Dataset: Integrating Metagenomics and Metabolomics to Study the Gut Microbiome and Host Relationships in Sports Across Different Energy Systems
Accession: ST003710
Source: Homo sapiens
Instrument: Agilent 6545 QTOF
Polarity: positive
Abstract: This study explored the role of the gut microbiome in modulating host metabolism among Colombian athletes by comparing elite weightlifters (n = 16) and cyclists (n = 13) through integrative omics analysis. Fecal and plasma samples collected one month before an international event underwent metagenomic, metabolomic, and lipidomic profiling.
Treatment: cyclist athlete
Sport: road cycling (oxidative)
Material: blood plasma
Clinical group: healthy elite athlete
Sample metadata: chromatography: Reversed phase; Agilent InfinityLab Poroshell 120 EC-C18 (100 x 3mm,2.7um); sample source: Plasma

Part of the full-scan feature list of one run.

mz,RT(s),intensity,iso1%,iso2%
142.123,1052,1.6e4,-,-
184.170,1052,1.6e4,-,-
268.264,1052,1.6e4,-,-
156.139,1052,1.6e4,-,-
114.092,1052,1.5e4,-,-
170.154,1052,1.5e4,-,-
296.295,1052,1.4e4,-,-
776.234,1052,1.3e4,79,61
97.101,1052,1.1e4,-,-
69.070,1052,1.1e4,-,-
109.101,1052,1.1e4,-,-
100.076,1052,9.5e3,-,-
304.301,1053,1.9e4,-,-
778.539,1057,1.2e4,-,-
459.303,1058,7.0e4,32,-
476.330,1058,1.4e4,34,-
403.240,1058,1.4e4,-,-
702.214,1063,1.9e4,63,43
536.166,1065,2.4e5,50,34
760.646,1065,5.3e4,-,-
519.139,1065,4.3e4,53,39
503.108,1065,4.1e4,43,38
281.052,1065,3.5e4,25,18
415.037,1065,1.5e4,42,36
786.603,1066,6.3e5,46,-
149.045,1066,1.3e4,-,-
808.586,1067,1.6e5,49,-
745.595,1067,2.1e4,58,-
818.607,1067,1.8e4,56,-
830.569,1067,1.3e4,51,-
758.648,1068,8.9e4,-,-
742.576,1068,3.8e4,50,-
770.604,1068,3.7e4,39,-
813.621,1068,2.5e4,-,-
790.574,1068,1.6e4,-,-
784.587,1069,4.7e5,-,-
794.608,1069,1.2e5,49,29
759.636,1069,6.2e4,-,-
756.556,1069,5.4e4,47,-
772.588,1069,2.4e4,49,-
796.527,1069,2.3e4,47,-
772.617,1069,1.3e4,-,-
619.492,1069,1.3e4,47,-
824.557,1069,1.2e4,46,-
816.590,1069,1.2e4,-,-
798.540,1069,1.0e4,-,-
766.576,1070,1.1e5,-,-
744.591,1070,4.7e4,-,-
804.553,1070,3.5e4,50,-
792.591,1070,2.5e4,53,-
834.601,1070,2.3e4,54,-
838.631,1070,8.9e3,45,-
782.572,1073,4.2e5,46,-
369.352,1073,1.7e4,-,-
637.469,1073,8.9e3,87,-
702.214,1074,1.0e4,71,61
98.961,1075,6.0e4,7,43
615.456,1077,1.2e4,70,-
772.617,1077,8.7e3,-,-
85.941,1078,1.5e4,-,-
77.941,1079,1.4e4,-,-
57.935,1079,1.2e4,-,-
116.972,1079,1.2e4,-,-
478.330,1080,9.7e3,28,-
75.945,1081,3.0e4,-,-
593.443,1083,9.6e3,78,-
363.789,1136,9.0e3,-,-
453.784,1138,1.8e4,-,-
89.940,1139,1.8e4,-,-
71.929,1140,3.7e4,-,-
408.787,1144,8.7e3,-,-
70.942,1164,1.8e4,-,-
55.935,1165,1.9e4,-,-
318.791,1165,8.7e3,15,-
99.948,1167,1.1e5,-,-
113.964,1167,1.7e4,-,-
72.937,1169,2.7e5,-,-
90.948,1169,6.9e4,-,-
88.932,1169,4.3e4,-,-
190.872,1170,1.2e4,11,-
87.924,1171,9.1e3,-,-
73.945,1172,4.1e4,-,-
97.953,1172,8.6e3,-,-
246.862,1173,1.2e4,-,-
81.938,1174,3.8e4,-,-
106.942,1174,1.4e4,-,-
105.935,1175,2.7e4,-,-
